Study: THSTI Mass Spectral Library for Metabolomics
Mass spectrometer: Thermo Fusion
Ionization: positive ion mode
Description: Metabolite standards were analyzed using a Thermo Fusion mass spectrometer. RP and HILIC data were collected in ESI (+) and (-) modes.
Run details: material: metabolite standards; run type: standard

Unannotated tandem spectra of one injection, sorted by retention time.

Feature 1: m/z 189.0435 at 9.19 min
50.9209 (5.1)
59.2118 (6.2)
84.9605 (100.0)
85.1424 (6.0)
88.0637 (5.4)
100.7730 (6.2)
173.5172 (22.6)
173.5270 (31.0)

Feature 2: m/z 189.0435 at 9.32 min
50.0396 (5.0)
56.9142 (5.1)
84.9599 (100.0)
102.9711 (6.3)

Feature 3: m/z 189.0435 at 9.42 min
55.7752 (4.6)
62.8503 (4.4)
84.9605 (100.0)
86.7466 (5.2)
102.9711 (4.5)
110.7399 (4.4)
121.3555 (4.1)
130.6936 (4.4)
136.2694 (4.2)
137.5197 (4.3)
173.5174 (21.8)
173.5269 (30.3)

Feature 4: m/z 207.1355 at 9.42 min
84.9600 (100.0)
114.9494 (5.1)
117.9806 (4.9)

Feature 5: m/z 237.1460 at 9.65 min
57.0429 (18.7)
69.9328 (17.2)
84.9604 (18.2)
87.9387 (15.6)
89.0166 (16.1)
91.0582 (35.2)
96.9203 (17.6)
101.9365 (15.9)
118.9845 (19.5)
155.0458 (16.1)
185.8220 (19.1)
223.0657 (100.0)

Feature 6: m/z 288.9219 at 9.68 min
90.9769 (100.0)
173.5182 (32.7)
173.5280 (24.7)

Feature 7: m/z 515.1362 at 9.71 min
90.9774 (17.2)
119.0866 (55.4)
132.9595 (17.8)
138.1480 (12.3)
140.8978 (13.6)
181.9553 (10.4)
200.9855 (13.0)
207.0106 (100.0)
225.0228 (59.1)
249.0229 (46.6)
251.0244 (12.5)
251.0382 (25.5)
261.0226 (25.0)
263.0405 (11.8)
291.0337 (14.7)
305.0495 (14.9)
312.7116 (14.5)
335.0597 (18.2)
408.9887 (12.5)
446.4926 (12.1)
485.5468 (13.7)

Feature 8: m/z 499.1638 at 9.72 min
90.9774 (47.9)
98.9763 (51.9)
116.9866 (14.4)
124.9913 (44.0)
143.0018 (100.0)
158.9643 (40.1)
161.0123 (43.9)
185.0123 (79.3)
203.0237 (14.4)
226.9522 (9.4)
233.0491 (13.8)
235.0664 (6.6)
251.0591 (41.8)
259.0642 (44.9)
265.0770 (16.6)
277.0745 (40.5)
295.0880 (19.5)
319.0865 (6.2)
365.0928 (9.5)
453.1574 (31.9)
471.1732 (20.9)
499.1671 (4.8)

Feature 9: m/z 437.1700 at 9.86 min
90.9772 (12.6)
159.0786 (4.8)
303.1203 (100.0)

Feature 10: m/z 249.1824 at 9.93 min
51.1781 (5.5)
51.5113 (6.1)
55.9796 (6.3)
58.6735 (5.8)
62.2562 (5.5)
66.4351 (5.7)
79.4883 (5.7)
84.9604 (22.8)
87.6843 (6.1)
98.9762 (11.7)
173.5227 (100.0)
213.4561 (7.0)

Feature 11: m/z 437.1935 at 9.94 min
90.9774 (4.7)
104.9372 (2.2)
183.9547 (2.3)
303.1203 (16.0)
370.1169 (2.3)
370.2625 (2.3)
437.1976 (100.0)

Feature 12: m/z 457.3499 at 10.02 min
73.0437 (3.9)
77.0274 (3.5)
90.9774 (4.2)
114.9568 (3.8)
239.1946 (3.8)
314.8525 (4.3)
383.8392 (4.6)
412.4602 (3.5)
445.1189 (3.9)
457.3497 (100.0)

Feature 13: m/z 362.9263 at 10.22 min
60.9386 (4.3)
90.9774 (100.0)
131.0388 (4.0)
149.0495 (6.0)
158.9651 (7.8)
179.0028 (4.7)
179.8796 (4.1)
197.0133 (8.9)
208.2263 (4.2)
253.0747 (38.6)
271.0877 (5.6)
279.0563 (15.2)
290.2381 (4.6)
297.0670 (17.0)

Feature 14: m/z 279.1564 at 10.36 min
80.9486 (14.2)
84.9600 (20.9)
149.0235 (100.0)
158.9279 (20.6)
176.9397 (15.2)
186.9241 (13.3)
201.0480 (11.3)
204.9347 (9.8)
219.0572 (47.9)
232.9302 (11.8)

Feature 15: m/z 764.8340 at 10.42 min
90.9744 (4.5)
90.9775 (16.4)
158.9655 (4.3)
220.9347 (35.0)
226.9522 (4.5)
288.9221 (100.0)
591.7143 (4.3)

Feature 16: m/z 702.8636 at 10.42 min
60.9572 (5.6)
90.9774 (44.8)
106.0185 (4.9)
158.0153 (5.1)
158.9642 (58.7)
220.9354 (6.2)
226.9518 (100.0)
288.9244 (5.5)
291.2684 (4.8)
339.3865 (5.0)
394.4753 (5.5)
489.9485 (4.9)
531.6028 (4.9)
642.3629 (5.3)

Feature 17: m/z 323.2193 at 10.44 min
78.9307 (55.2)
79.0588 (55.0)
88.1045 (58.4)
144.1441 (56.7)
218.9057 (100.0)

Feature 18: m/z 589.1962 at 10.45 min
90.9772 (11.9)
109.0541 (3.7)
196.9169 (3.2)
220.9358 (5.6)
232.2606 (2.9)
246.8121 (3.4)
399.3636 (3.3)
589.1967 (100.0)

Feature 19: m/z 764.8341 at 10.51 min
90.9775 (20.0)
158.9653 (8.8)
220.9347 (47.5)
226.9531 (5.5)
288.9221 (100.0)
565.7559 (4.5)

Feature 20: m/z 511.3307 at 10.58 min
90.9769 (10.7)
185.0124 (32.6)
203.0229 (100.0)
217.0387 (6.7)
221.0334 (28.6)
325.1690 (23.5)
343.1796 (84.4)
357.1951 (5.8)
361.1916 (11.9)

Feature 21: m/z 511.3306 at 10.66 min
90.9770 (6.9)
185.0123 (31.4)
203.0228 (100.0)
217.0383 (8.0)
221.0334 (28.5)
325.1689 (23.3)
343.1794 (77.6)
344.1829 (6.0)
357.1946 (7.5)
361.1891 (8.2)

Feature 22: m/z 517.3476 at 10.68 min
50.0120 (4.1)
90.9774 (17.4)
158.9653 (6.2)
309.2054 (6.2)
449.3607 (100.0)
450.3658 (7.4)
465.1677 (4.2)

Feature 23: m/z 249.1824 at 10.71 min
58.9735 (13.4)
84.9576 (24.8)
84.9604 (100.0)
98.9760 (32.6)
131.0446 (14.2)
173.8902 (14.4)
174.9012 (16.5)
192.9121 (26.6)
195.0950 (13.9)
210.9227 (22.6)
223.1821 (15.8)
233.0753 (17.4)

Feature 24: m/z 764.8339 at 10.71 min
90.9775 (18.7)
138.0159 (4.3)
220.9346 (47.3)
266.9098 (4.3)
288.9222 (100.0)
550.4424 (4.4)

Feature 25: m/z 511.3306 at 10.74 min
90.9769 (8.0)
185.0122 (30.8)
203.0229 (100.0)
217.0382 (6.1)
221.0335 (26.0)
325.1692 (23.8)
343.1795 (82.1)
344.1829 (6.7)
357.1949 (5.0)
361.1909 (8.6)

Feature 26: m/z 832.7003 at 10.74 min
90.9773 (5.2)
220.9348 (9.9)
288.9221 (24.3)
360.3240 (100.0)
361.3305 (9.0)
406.3295 (57.9)
449.3647 (7.2)

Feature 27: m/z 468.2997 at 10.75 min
376.2892 (51.6)
377.2939 (5.1)
394.2997 (100.0)
395.3061 (8.9)
422.2937 (18.3)

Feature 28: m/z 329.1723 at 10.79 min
50.0115 (40.2)
98.9849 (100.0)
107.8651 (45.5)
123.0521 (44.3)
130.8283 (43.0)
151.8138 (64.8)
160.8238 (42.6)
235.9434 (52.0)

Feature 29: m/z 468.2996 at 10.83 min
376.2887 (53.8)
394.2996 (100.0)
395.3046 (4.9)
422.2981 (15.4)

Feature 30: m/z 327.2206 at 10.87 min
52.9193 (4.2)
62.9513 (4.3)
295.1953 (35.1)
308.7430 (4.4)
313.2054 (100.0)
327.2242 (5.1)

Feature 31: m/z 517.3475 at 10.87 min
80.0081 (15.5)
89.9208 (17.7)
90.9775 (87.7)
111.9706 (16.1)
158.9648 (32.0)
421.8273 (18.9)
449.3637 (100.0)

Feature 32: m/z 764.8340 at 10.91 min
90.9746 (4.8)
90.9775 (19.0)
158.9651 (7.3)
220.9346 (46.6)
288.9218 (100.0)
343.1242 (4.2)
383.4295 (4.9)

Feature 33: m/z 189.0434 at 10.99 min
60.0918 (4.2)
84.9600 (100.0)
92.9503 (6.7)
102.9710 (16.6)
115.9860 (4.2)
137.1178 (4.8)
185.0354 (4.3)

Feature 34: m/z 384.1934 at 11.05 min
83.0865 (67.9)
97.1019 (100.0)
109.1020 (66.9)
111.1177 (67.7)
149.1328 (58.7)
251.2066 (57.5)

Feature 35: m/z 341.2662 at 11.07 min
80.9485 (8.1)
88.0765 (18.2)
90.9774 (21.1)
102.0921 (8.8)
140.0447 (4.3)
148.1458 (3.7)
160.1004 (3.7)
181.2161 (4.2)
181.9773 (4.0)
239.0370 (4.2)
251.2560 (3.7)
263.1742 (3.7)
341.2663 (100.0)

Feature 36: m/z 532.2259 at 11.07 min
80.9565 (4.9)
86.0466 (4.8)
90.9772 (5.9)
95.0861 (6.6)
98.9516 (4.9)
117.0319 (7.3)
133.0061 (5.1)
159.0660 (4.7)
185.8483 (5.8)
185.9123 (5.5)
307.9072 (5.6)
309.0842 (5.3)
319.3031 (6.5)
358.3083 (100.0)
359.3147 (9.4)
360.3257 (23.2)
376.3214 (20.3)
404.3170 (10.7)

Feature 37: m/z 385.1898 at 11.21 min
97.1020 (7.1)
185.0132 (17.3)
199.0289 (8.7)
203.0241 (5.8)
217.0387 (100.0)
217.1791 (4.6)
230.0322 (5.4)
235.0510 (25.6)
289.7749 (4.3)

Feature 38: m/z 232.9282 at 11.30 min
55.1707 (5.3)
84.9600 (41.4)
93.3095 (4.9)
108.2739 (4.6)
115.5106 (4.5)
116.3004 (4.7)
126.1992 (5.5)
130.4003 (4.5)
135.3923 (4.5)
173.5194 (100.0)
173.5287 (30.9)
188.3274 (5.1)
191.8754 (5.4)
200.0359 (5.7)

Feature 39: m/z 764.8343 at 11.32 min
51.0504 (4.1)
68.8873 (4.3)
70.8773 (4.0)
90.9775 (27.1)
158.9653 (8.5)
165.7943 (4.5)
220.9347 (44.4)
255.0775 (4.8)
288.9222 (100.0)
350.8940 (5.2)
410.0510 (5.2)
464.8238 (4.9)

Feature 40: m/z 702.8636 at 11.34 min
87.0775 (5.8)
90.9769 (47.1)
109.0645 (5.5)
140.8728 (5.5)
158.9654 (57.7)
220.9361 (21.3)
226.9518 (100.0)
230.0417 (5.9)
340.7662 (5.8)
678.1443 (6.3)

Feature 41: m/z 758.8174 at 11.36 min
67.9104 (9.1)
90.9774 (45.0)
104.8712 (8.9)
108.8691 (8.3)
115.0536 (8.0)
118.9806 (8.4)
146.1243 (8.4)
156.8266 (9.0)
171.1481 (8.6)
220.9352 (64.3)
227.8679 (9.8)
288.9225 (95.8)
350.8936 (100.0)
383.7966 (10.5)
418.8833 (19.9)
496.8437 (10.0)

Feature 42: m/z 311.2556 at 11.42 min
56.0612 (13.4)
135.0451 (61.4)
155.1092 (11.9)
161.0963 (100.0)
209.1187 (15.0)
211.7728 (12.9)
262.1855 (13.9)
269.7143 (13.0)
279.2703 (13.2)

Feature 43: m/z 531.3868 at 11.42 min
50.0061 (0.5)
59.0426 (3.7)
61.0052 (0.6)
90.9774 (0.9)
157.9692 (0.5)
343.0706 (0.5)
347.2319 (0.5)
385.7133 (0.6)
433.6662 (0.6)
531.3875 (100.0)

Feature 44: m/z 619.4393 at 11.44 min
80.9480 (1.5)
86.0342 (1.3)
87.9833 (1.5)
90.9772 (9.3)
220.9351 (7.4)
278.8943 (2.0)
288.9224 (2.7)
367.1915 (1.6)
415.4626 (1.7)
446.8323 (1.5)
489.3302 (1.7)
531.2689 (1.4)
570.7745 (1.4)
595.7339 (1.6)
611.3488 (1.5)
619.4400 (100.0)

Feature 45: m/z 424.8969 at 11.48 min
90.9769 (100.0)
220.9348 (44.7)
357.1489 (4.4)
396.3071 (6.4)

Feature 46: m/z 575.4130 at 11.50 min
63.9343 (2.1)
84.9690 (0.7)
90.9773 (1.0)
124.9819 (0.8)
133.9747 (0.7)
148.8243 (0.7)
161.8692 (0.8)
163.8719 (0.8)
220.9353 (0.8)
264.9639 (0.8)
293.1422 (1.4)
359.0197 (0.8)
431.2027 (0.9)
559.4249 (0.8)
575.4139 (100.0)

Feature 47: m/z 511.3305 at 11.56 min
90.9065 (5.3)
90.9774 (23.9)
103.0284 (5.3)
185.0137 (30.7)
203.0229 (100.0)
214.9123 (5.8)
220.9359 (7.1)
221.0350 (31.7)
259.0865 (6.3)
308.8339 (5.8)
325.1705 (11.3)
343.1791 (69.6)
378.9083 (4.8)
379.9920 (5.0)
383.3651 (5.3)
418.1108 (5.0)

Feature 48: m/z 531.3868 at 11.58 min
59.0427 (3.1)
59.9039 (1.8)
85.9888 (1.9)
90.9301 (2.0)
103.9612 (2.2)
114.0885 (2.3)
137.8719 (2.0)
226.7903 (2.3)
285.1737 (2.4)
348.2344 (2.3)
378.7546 (2.4)
531.3876 (100.0)

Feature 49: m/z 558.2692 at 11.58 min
90.9770 (100.0)
92.1025 (5.5)
100.9178 (5.2)
137.8809 (4.7)
155.9666 (5.6)
220.9364 (22.7)
285.1192 (5.2)
334.8714 (5.4)

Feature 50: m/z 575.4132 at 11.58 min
64.9432 (3.4)
90.9773 (11.6)
158.9653 (3.7)
437.4719 (4.0)
575.4137 (100.0)

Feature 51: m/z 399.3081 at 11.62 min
54.9812 (6.4)
75.9495 (5.9)
90.9772 (8.9)
321.2112 (18.4)
323.8593 (7.2)
328.1727 (8.0)
339.2223 (22.7)
341.6928 (7.3)
399.3087 (100.0)

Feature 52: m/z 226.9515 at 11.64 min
53.8205 (5.0)
56.4684 (5.8)
69.6305 (5.5)
90.9774 (100.0)
103.3282 (6.0)
134.0973 (8.0)
156.4300 (5.7)
173.5182 (43.8)
173.5280 (31.4)
175.2588 (6.7)

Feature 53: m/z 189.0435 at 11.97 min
61.9884 (5.3)
70.9568 (5.2)
84.9605 (100.0)
102.9713 (7.5)

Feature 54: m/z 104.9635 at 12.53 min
81.0010 (9.3)
90.9485 (11.1)
91.0577 (100.0)
93.0373 (12.1)
95.0167 (21.1)
96.9958 (11.1)

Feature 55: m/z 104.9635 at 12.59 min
52.0563 (4.5)
60.9239 (5.3)
81.0010 (18.2)
90.9483 (6.0)
91.0576 (100.0)
93.0373 (11.5)
95.0167 (32.7)
95.0497 (10.3)
96.9957 (5.6)

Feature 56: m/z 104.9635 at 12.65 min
81.0010 (15.4)
90.9485 (9.6)
91.0576 (100.0)
93.0372 (13.8)
95.0166 (14.7)
95.0500 (9.0)
96.9960 (17.6)

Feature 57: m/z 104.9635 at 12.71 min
81.0010 (18.8)
90.9484 (14.9)
91.0582 (100.0)
93.0373 (7.7)
95.0167 (25.4)
95.0501 (15.7)
96.9960 (18.5)

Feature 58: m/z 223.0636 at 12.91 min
53.9513 (45.6)
76.9154 (45.6)
85.9490 (47.3)
118.9824 (57.0)
134.8351 (53.3)
148.0901 (50.6)
209.0131 (100.0)

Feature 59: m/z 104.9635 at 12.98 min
81.0011 (14.5)
90.9481 (7.3)
91.0582 (100.0)
93.0373 (7.0)
95.0163 (30.0)
95.0499 (5.4)
96.9961 (15.7)

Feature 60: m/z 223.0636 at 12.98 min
90.9485 (100.0)
111.1502 (84.3)
137.9863 (98.7)
140.8906 (89.7)
193.8732 (91.8)
